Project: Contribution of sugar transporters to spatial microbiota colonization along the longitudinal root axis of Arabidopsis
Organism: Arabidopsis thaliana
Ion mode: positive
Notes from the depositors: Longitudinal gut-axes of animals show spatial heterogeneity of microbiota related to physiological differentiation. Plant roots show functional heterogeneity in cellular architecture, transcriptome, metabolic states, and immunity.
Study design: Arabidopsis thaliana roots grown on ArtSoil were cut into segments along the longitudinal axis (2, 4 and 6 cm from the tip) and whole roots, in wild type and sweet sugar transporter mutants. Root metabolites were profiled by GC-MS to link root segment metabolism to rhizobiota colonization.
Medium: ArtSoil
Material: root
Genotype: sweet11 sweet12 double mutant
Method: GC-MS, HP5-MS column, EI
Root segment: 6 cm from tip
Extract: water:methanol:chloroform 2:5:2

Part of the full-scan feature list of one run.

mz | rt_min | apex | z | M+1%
83.1 | 17.06 | 2.5e4 | - | -
97.1 | 17.06 | 2.4e4 | - | -
116.0 | 17.06 | 2.3e4 | - | -
185.1 | 17.06 | 2.2e4 | 1 | 18
257.2 | 17.06 | 2.2e4 | 1 | 25
187.1 | 17.06 | 2.1e4 | - | -
95.1 | 17.06 | 2.0e4 | - | -
159.1 | 17.06 | 2.0e4 | 1 | 17
98.1 | 17.06 | 1.9e4 | - | -
81.1 | 17.06 | 1.7e4 | - | -
134.0 | 17.06 | 1.7e4 | - | -
143.0 | 17.06 | 1.6e4 | - | -
71.1 | 17.06 | 1.4e4 | - | -
111.1 | 17.06 | 1.4e4 | - | -
67.0 | 17.06 | 1.3e4 | - | -
171.1 | 17.06 | 1.3e4 | - | -
271.2 | 17.06 | 1.1e4 | 1 | 28
84.1 | 17.06 | 1.1e4 | - | -
202.1 | 17.08 | 2.9e4 | 1 | 21
299.1 | 17.09 | 3.2e4 | - | -
227.0 | 17.09 | 2.7e4 | 1 | 21
315.1 | 17.09 | 1.8e4 | 1 | 31
211.0 | 17.09 | 1.7e4 | 1 | 18
243.1 | 17.09 | 1.5e4 | - | -
191.1 | 17.09 | 1.3e4 | 1 | 22
414.2 | 17.12 | 1.4e5 | 1 | 36
242.1 | 17.12 | 4.2e4 | - | -
156.1 | 17.12 | 2.8e4 | 1 | 18
183.1 | 17.12 | 2.1e4 | 1 | 20
325.1 | 17.12 | 2.0e4 | 1 | 33
128.1 | 17.12 | 2.0e4 | - | -
333.1 | 17.19 | 2.1e4 | - | -
103.0 | 17.19 | 1.1e4 | 1 | 14
218.1 | 17.38 | 2.0e4 | 1 | 22
73.1 | 17.91 | 2.6e4 | 1 | 12
387.1 | 17.91 | 1.5e4 | 1 | 42
299.0 | 17.92 | 1.8e4 | 1 | 28
73.1 | 18.24 | 2.6e4 | - | -
281.0 | 18.24 | 1.4e4 | 1 | 29
221.1 | 18.24 | 1.3e4 | 1 | 23
